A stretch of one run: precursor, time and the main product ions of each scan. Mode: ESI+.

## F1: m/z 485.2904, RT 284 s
158.081: 15, 199.148: 12, 209.132: 14, 213.162: 12, 237.163: 6, 319.242: 27, 337.253: 56, 338.258: 22, 412.284: 100, 413.287: 51,
414.289: 7, 430.297: 18, 469.248: 7, 470.288: 16

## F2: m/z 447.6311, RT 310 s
268.096: 82, 269.100: 9, 280.064: 21, 298.074: 12, 299.077: 6, 305.081: 100, 305.233: 4, 306.083: 9, 314.087: 53, 315.088: 5,
316.086: 6, 324.054: 7, 330.073: 5, 342.069: 4

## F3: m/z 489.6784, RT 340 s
268.096: 15, 280.065: 7, 298.074: 4, 305.081: 10, 314.084: 11, 319.096: 27, 328.103: 15, 333.112: 100, 334.114: 12, 336.122: 3,
342.117: 44, 343.118: 5, 370.095: 4, 489.679: 9

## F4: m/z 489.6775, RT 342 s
268.096: 22, 269.099: 4, 280.064: 5, 305.081: 14, 314.084: 9, 319.097: 38, 320.099: 4, 328.103: 21, 333.111: 100, 334.117: 8,
342.116: 48, 343.122: 7, 370.096: 5, 489.677: 9

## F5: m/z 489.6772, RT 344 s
268.097: 33, 269.099: 7, 280.064: 9, 298.073: 8, 305.081: 25, 314.087: 16, 319.098: 37, 328.101: 30, 329.105: 7, 333.113: 100,
334.115: 18, 342.117: 53, 343.120: 7, 489.678: 13

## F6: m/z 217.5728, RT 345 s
68.966: 33, 93.075: 26, 93.904: 28, 98.976: 100, 135.930: 20, 139.996: 22, 144.077: 23, 147.072: 22, 162.093: 84, 170.121: 20,
178.979: 21, 184.112: 67, 200.111: 34, 212.105: 94

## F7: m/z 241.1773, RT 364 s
98.975: 100, 100.982: 3, 112.993: 3, 116.985: 14, 117.004: 3, 121.100: 3, 140.004: 5, 140.952: 2, 158.011: 7, 158.891: 5,
158.999: 12, 160.001: 2

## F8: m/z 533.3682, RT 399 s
115.019: 2, 156.066: 3, 186.996: 2, 210.075: 2, 232.064: 2, 233.077: 3, 268.997: 2, 286.108: 2, 297.133: 2, 319.960: 2,
364.824: 2, 415.180: 3, 433.079: 2, 533.366: 100

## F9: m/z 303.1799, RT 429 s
104.981: 3, 118.997: 8, 121.013: 100, 122.014: 15, 123.011: 5, 137.008: 19, 138.009: 7, 153.007: 3, 203.092: 23, 204.092: 3,
221.100: 3, 235.262: 3, 285.168: 7, 285.194: 3

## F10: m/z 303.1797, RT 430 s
118.996: 11, 121.013: 100, 122.012: 10, 137.008: 50, 138.013: 7, 140.931: 8, 149.147: 7, 153.002: 13, 158.024: 5, 203.090: 36,
219.091: 5, 221.102: 7, 250.021: 5, 285.171: 14

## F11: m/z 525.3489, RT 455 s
123.039: 5, 155.010: 5, 167.004: 5, 184.075: 6, 232.059: 8, 233.195: 5, 239.023: 5, 280.227: 5, 296.332: 5, 309.201: 5,
323.153: 5, 443.322: 5, 461.818: 5, 525.348: 100

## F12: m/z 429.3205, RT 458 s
120.064: 7, 170.025: 7, 175.012: 11, 186.999: 7, 193.154: 11, 203.016: 6, 305.109: 9, 311.290: 27, 312.298: 16, 319.200: 8,
327.080: 9, 349.276: 6, 371.172: 7, 429.319: 100

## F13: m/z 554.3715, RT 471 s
149.019: 4, 153.026: 5, 186.122: 4, 199.134: 4, 201.113: 5, 228.986: 6, 232.061: 9, 245.191: 4, 268.137: 4, 297.242: 4,
363.173: 5, 543.557: 5, 552.357: 5, 554.371: 100

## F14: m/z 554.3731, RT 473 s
117.091: 3, 191.007: 3, 191.068: 3, 203.106: 3, 219.141: 3, 238.145: 4, 263.130: 5, 309.124: 3, 311.294: 4, 331.210: 4,
413.210: 4, 433.254: 3, 440.229: 5, 554.371: 100

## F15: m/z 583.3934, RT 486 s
123.116: 4, 149.134: 4, 204.139: 4, 206.141: 4, 217.146: 3, 248.064: 4, 255.103: 3, 296.908: 5, 332.218: 6, 364.154: 4,
396.240: 4, 525.906: 5, 527.900: 8, 583.392: 100

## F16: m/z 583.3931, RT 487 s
117.090: 2, 133.103: 4, 166.088: 3, 170.062: 2, 179.099: 3, 200.897: 3, 249.186: 3, 357.872: 3, 389.252: 3, 447.296: 3,
461.304: 3, 487.321: 4, 526.894: 7, 583.392: 100

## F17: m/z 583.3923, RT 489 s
152.057: 4, 184.074: 4, 186.998: 3, 217.124: 3, 269.942: 3, 278.887: 3, 314.921: 5, 353.124: 4, 371.236: 3, 509.217: 3,
525.890: 4, 527.903: 4, 544.910: 4, 583.391: 100

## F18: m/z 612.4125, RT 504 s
126.981: 3, 139.112: 2, 153.091: 2, 156.102: 2, 175.126: 2, 184.075: 4, 227.147: 2, 261.106: 3, 329.156: 2, 357.302: 2,
447.289: 2, 554.384: 2, 610.387: 3, 612.410: 100

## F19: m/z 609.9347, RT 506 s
136.062: 72, 157.102: 43, 157.134: 47, 174.036: 43, 252.124: 43, 283.254: 42, 313.196: 65, 331.021: 43, 389.247: 61, 445.265: 52,
447.293: 53, 505.330: 59, 525.892: 100, 526.890: 54

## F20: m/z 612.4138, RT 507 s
139.109: 4, 140.069: 3, 168.056: 4, 212.138: 6, 213.109: 4, 254.824: 5, 255.236: 4, 268.103: 4, 310.138: 4, 389.250: 5,
409.232: 4, 427.303: 4, 505.350: 4, 612.412: 100

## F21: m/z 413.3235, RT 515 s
123.040: 5, 141.108: 5, 167.006: 8, 172.060: 11, 175.074: 6, 179.974: 5, 211.208: 7, 273.029: 10, 280.041: 5, 300.201: 5,
315.139: 6, 353.104: 5, 371.169: 10, 413.323: 100

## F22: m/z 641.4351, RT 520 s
99.081: 2, 117.089: 3, 184.072: 5, 186.222: 2, 209.115: 2, 283.263: 2, 346.928: 2, 354.266: 2, 389.251: 3, 442.742: 2,
447.288: 3, 603.420: 2, 639.433: 2, 641.433: 100

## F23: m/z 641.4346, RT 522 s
59.052: 4, 79.018: 4, 107.094: 4, 134.100: 4, 155.067: 3, 184.073: 5, 184.884: 3, 234.060: 3, 266.099: 3, 283.266: 3,
335.223: 3, 336.163: 3, 505.332: 4, 641.431: 100

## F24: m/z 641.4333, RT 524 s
157.116: 9, 157.132: 7, 177.050: 5, 213.086: 4, 267.871: 6, 283.271: 5, 289.175: 4, 315.917: 5, 328.920: 5, 391.974: 6,
430.151: 5, 441.074: 5, 483.814: 6, 641.434: 100

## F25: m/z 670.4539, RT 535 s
117.089: 6, 197.070: 5, 253.925: 3, 278.159: 3, 283.266: 3, 302.062: 3, 359.198: 3, 388.246: 4, 408.076: 3, 447.291: 3,
506.769: 4, 622.464: 3, 668.655: 4, 670.455: 100

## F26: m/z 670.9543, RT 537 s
163.070: 5, 184.072: 12, 208.126: 5, 210.086: 4, 223.743: 12, 254.050: 4, 285.272: 4, 322.177: 4, 345.136: 4, 367.161: 4,
523.372: 8, 628.614: 13, 668.396: 5, 670.957: 100

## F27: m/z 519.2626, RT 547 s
80.949: 3, 159.033: 3, 172.092: 3, 181.049: 3, 187.111: 3, 270.136: 3, 270.316: 6, 296.325: 3, 306.139: 3, 373.247: 3,
418.256: 3, 419.254: 3, 517.374: 4, 519.263: 100

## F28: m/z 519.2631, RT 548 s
107.968: 2, 123.042: 2, 130.087: 2, 147.120: 2, 171.102: 2, 242.845: 3, 308.113: 5, 362.188: 5, 364.177: 3, 365.179: 4,
517.241: 8, 517.383: 4, 517.434: 3, 519.261: 100

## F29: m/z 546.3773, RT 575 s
165.057: 9, 183.068: 10, 212.087: 8, 218.074: 9, 255.059: 8, 291.149: 9, 369.296: 8, 375.166: 19, 378.201: 8, 432.237: 15,
434.252: 14, 489.326: 8, 544.358: 9, 546.374: 100

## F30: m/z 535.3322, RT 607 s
251.047: 23, 282.280: 8, 299.310: 3, 307.109: 44, 308.113: 8, 363.172: 100, 364.177: 27, 419.234: 29, 420.237: 7, 441.219: 9,
442.220: 3, 475.299: 8, 497.279: 83, 498.285: 9

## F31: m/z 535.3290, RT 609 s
251.046: 13, 282.282: 5, 307.108: 46, 308.112: 7, 363.170: 100, 364.175: 20, 419.234: 23, 420.236: 9, 441.215: 7, 457.350: 3,
475.298: 10, 476.299: 4, 497.276: 45, 498.282: 10

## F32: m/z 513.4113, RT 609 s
196.112: 2, 197.112: 2, 231.132: 2, 232.078: 2, 251.045: 19, 255.153: 2, 287.158: 2, 307.111: 22, 363.171: 51, 419.235: 15,
475.137: 2, 475.302: 7, 511.400: 3, 513.410: 100

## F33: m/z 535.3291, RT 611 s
251.045: 22, 281.293: 4, 282.279: 11, 307.108: 63, 308.113: 9, 363.171: 100, 364.175: 26, 419.234: 34, 420.240: 14, 421.241: 4,
441.214: 5, 475.294: 8, 497.278: 55, 498.279: 10

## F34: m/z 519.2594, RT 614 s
190.120: 6, 191.105: 14, 250.144: 38, 251.151: 8, 278.140: 16, 279.141: 6, 307.110: 10, 308.113: 9, 363.170: 8, 364.177: 17,
419.237: 5, 420.240: 5, 517.393: 5, 519.260: 100

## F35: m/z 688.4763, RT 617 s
218.152: 4, 244.132: 4, 244.160: 3, 251.092: 10, 262.143: 3, 308.148: 6, 516.331: 6, 575.346: 3, 576.354: 8, 628.452: 12,
629.457: 10, 632.432: 3, 686.463: 13, 688.474: 100

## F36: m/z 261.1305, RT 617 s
107.052: 12, 134.058: 5, 144.031: 9, 146.060: 6, 147.069: 20, 158.081: 6, 163.054: 5, 165.093: 6, 175.063: 100, 176.066: 18,
188.067: 13, 223.974: 6, 248.227: 7, 261.131: 22

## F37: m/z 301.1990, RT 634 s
106.111: 5, 179.107: 7, 185.182: 7, 212.229: 7, 255.156: 7, 299.351: 8, 301.198: 100

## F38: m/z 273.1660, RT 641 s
108.059: 7, 159.070: 5, 167.105: 7, 231.136: 5, 232.060: 13, 273.166: 100

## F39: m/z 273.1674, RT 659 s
141.000: 7, 163.077: 6, 195.157: 5, 232.063: 16, 232.098: 5, 273.169: 100

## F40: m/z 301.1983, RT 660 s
91.055: 11, 122.103: 7, 135.127: 9, 135.178: 6, 159.126: 5, 186.225: 6, 197.148: 6, 209.051: 8, 246.091: 6, 255.155: 20,
301.199: 100

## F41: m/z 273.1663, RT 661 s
102.056: 6, 124.089: 4, 144.994: 6, 146.990: 4, 173.103: 4, 192.101: 5, 211.126: 5, 232.061: 12, 273.168: 100

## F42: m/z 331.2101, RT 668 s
117.070: 6, 119.085: 6, 152.993: 5, 181.088: 6, 210.160: 7, 240.271: 10, 273.168: 5, 329.230: 7, 331.209: 100

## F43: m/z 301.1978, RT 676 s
119.077: 4, 133.087: 4, 137.131: 4, 181.065: 4, 187.108: 4, 255.160: 7, 301.197: 100

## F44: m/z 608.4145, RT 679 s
232.063: 3, 244.881: 3, 355.932: 4, 422.865: 3, 524.899: 4, 525.892: 35, 526.897: 19, 527.893: 12, 529.885: 16, 543.905: 13,
544.909: 5, 547.901: 4, 606.514: 4, 608.417: 100

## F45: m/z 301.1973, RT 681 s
93.070: 5, 117.067: 4, 121.066: 4, 158.061: 4, 159.121: 5, 176.046: 4, 241.274: 4, 255.158: 7, 301.196: 100

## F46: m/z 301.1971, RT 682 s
118.071: 7, 152.107: 9, 155.072: 6, 175.061: 5, 186.219: 4, 196.136: 5, 217.105: 4, 240.226: 8, 301.197: 100

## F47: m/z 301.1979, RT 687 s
81.071: 7, 91.055: 5, 117.070: 15, 151.024: 6, 162.129: 6, 215.132: 6, 301.199: 100

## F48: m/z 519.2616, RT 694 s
101.113: 4, 232.059: 3, 253.109: 4, 258.275: 4, 305.213: 3, 307.106: 3, 388.335: 4, 421.259: 4, 517.266: 10, 517.370: 13,
519.258: 100

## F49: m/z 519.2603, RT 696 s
133.084: 4, 148.052: 4, 195.100: 3, 244.034: 3, 291.184: 4, 333.175: 4, 345.274: 4, 348.294: 4, 349.279: 4, 399.275: 4,
517.300: 4, 517.378: 4, 517.451: 4, 519.261: 100

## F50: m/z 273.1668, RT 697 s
168.109: 5, 172.075: 5, 188.096: 5, 230.134: 8, 231.125: 5, 232.063: 13, 233.066: 8, 273.167: 100

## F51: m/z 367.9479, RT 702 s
60.079: 27, 62.926: 14, 179.066: 22, 221.111: 17, 232.056: 20, 285.897: 100, 287.893: 33, 310.320: 25, 315.898: 15, 324.345: 19,
333.911: 27, 341.906: 39, 342.905: 19, 354.928: 16

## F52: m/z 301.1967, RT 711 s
85.063: 5, 117.074: 10, 135.004: 3, 255.114: 4, 301.197: 100

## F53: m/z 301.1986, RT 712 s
79.052: 5, 101.064: 11, 183.179: 8, 217.105: 6, 255.168: 7, 301.199: 100

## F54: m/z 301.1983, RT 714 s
74.059: 4, 110.097: 5, 117.069: 5, 123.046: 6, 127.053: 5, 131.086: 5, 161.108: 6, 181.123: 5, 192.965: 5, 256.259: 4,
259.094: 8, 301.199: 100

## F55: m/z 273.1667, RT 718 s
88.076: 5, 157.087: 4, 231.122: 5, 232.062: 20, 255.171: 4, 257.267: 5, 273.166: 100

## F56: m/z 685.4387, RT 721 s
177.095: 2, 251.147: 2, 272.149: 2, 369.187: 2, 533.254: 2, 683.439: 5, 685.441: 100

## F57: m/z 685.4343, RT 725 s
685.435: 100

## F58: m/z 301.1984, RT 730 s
124.080: 6, 140.037: 5, 157.081: 6, 159.122: 7, 187.225: 6, 217.112: 6, 255.159: 11, 301.198: 100

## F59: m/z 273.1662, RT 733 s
87.044: 6, 121.101: 5, 144.994: 5, 217.106: 7, 232.061: 12, 273.166: 100

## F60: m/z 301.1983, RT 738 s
110.034: 10, 118.071: 7, 159.116: 9, 160.120: 7, 174.011: 5, 213.111: 5, 240.228: 6, 301.197: 100

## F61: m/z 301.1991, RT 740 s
100.114: 6, 117.068: 9, 123.964: 5, 131.086: 6, 157.081: 7, 240.237: 5, 255.156: 5, 299.214: 9, 301.198: 100

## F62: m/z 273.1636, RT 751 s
104.994: 12, 115.083: 5, 144.990: 12, 148.084: 7, 215.124: 13, 230.144: 5, 232.058: 43, 234.051: 5, 273.163: 100

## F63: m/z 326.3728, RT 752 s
60.084: 1, 161.134: 2, 175.037: 1, 182.188: 1, 186.220: 25, 187.223: 3, 191.031: 1, 232.056: 1, 245.959: 2, 250.043: 1,
286.983: 2, 293.129: 1, 296.283: 1, 326.374: 100

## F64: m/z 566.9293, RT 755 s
254.047: 20, 300.913: 29, 313.927: 13, 355.933: 22, 356.939: 14, 357.938: 11, 525.899: 23, 529.899: 100, 530.900: 39, 531.901: 15,
543.920: 19, 544.922: 13, 547.906: 33, 548.916: 11

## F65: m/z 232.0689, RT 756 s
100.078: 4, 120.086: 3, 126.097: 4, 128.111: 6, 132.087: 7, 144.998: 27, 163.118: 3, 173.118: 4, 232.068: 100

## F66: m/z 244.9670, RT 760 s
80.952: 100, 82.951: 26, 104.997: 57, 118.091: 4, 162.057: 21, 163.007: 4, 163.042: 8, 184.182: 8, 184.900: 20, 185.898: 5

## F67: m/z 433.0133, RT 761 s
104.994: 100, 186.999: 93, 188.002: 4, 269.004: 18

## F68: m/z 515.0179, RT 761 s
104.994: 55, 186.999: 100, 188.003: 4, 269.004: 49, 270.008: 3

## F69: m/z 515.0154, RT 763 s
104.994: 55, 186.998: 100, 188.001: 5, 269.002: 50, 270.006: 3

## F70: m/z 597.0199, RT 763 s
104.994: 34, 186.998: 100, 188.002: 5, 269.003: 80, 270.006: 7, 351.007: 3, 433.012: 3

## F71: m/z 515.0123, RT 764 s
104.993: 51, 186.997: 100, 188.002: 5, 269.001: 46, 270.005: 3

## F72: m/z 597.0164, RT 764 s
104.993: 38, 186.997: 100, 188.000: 5, 210.054: 2, 269.001: 90, 270.005: 7, 351.006: 2

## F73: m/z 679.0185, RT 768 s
104.993: 8, 186.996: 45, 228.985: 3, 269.000: 100, 270.001: 7, 271.006: 3, 351.006: 6, 433.008: 13, 515.012: 2

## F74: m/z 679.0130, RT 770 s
104.992: 14, 186.995: 52, 210.052: 2, 228.985: 4, 244.951: 2, 268.998: 100, 270.002: 8, 271.000: 2, 351.006: 6, 433.004: 10

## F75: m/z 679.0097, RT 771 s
104.992: 15, 112.902: 10, 119.998: 5, 128.953: 7, 134.019: 16, 164.044: 5, 176.067: 9, 177.025: 8, 184.074: 8, 186.995: 58,
268.997: 100, 347.051: 6, 351.003: 8, 433.003: 23

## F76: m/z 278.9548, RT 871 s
70.075: 9, 98.975: 100, 105.072: 7, 111.983: 6, 116.928: 8, 118.959: 6, 140.968: 6, 149.019: 6, 149.942: 6, 151.979: 9,
155.974: 13, 158.995: 12, 161.134: 6, 178.994: 8

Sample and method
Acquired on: impact
Sample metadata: time: 72 h; setting: static 24-well plate, 37 C; run type: medium control; medium: SCFM1 artificial sputum medium
Dataset: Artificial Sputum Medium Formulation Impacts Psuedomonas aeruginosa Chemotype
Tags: artificial sputum medium, ASM, Biofilm
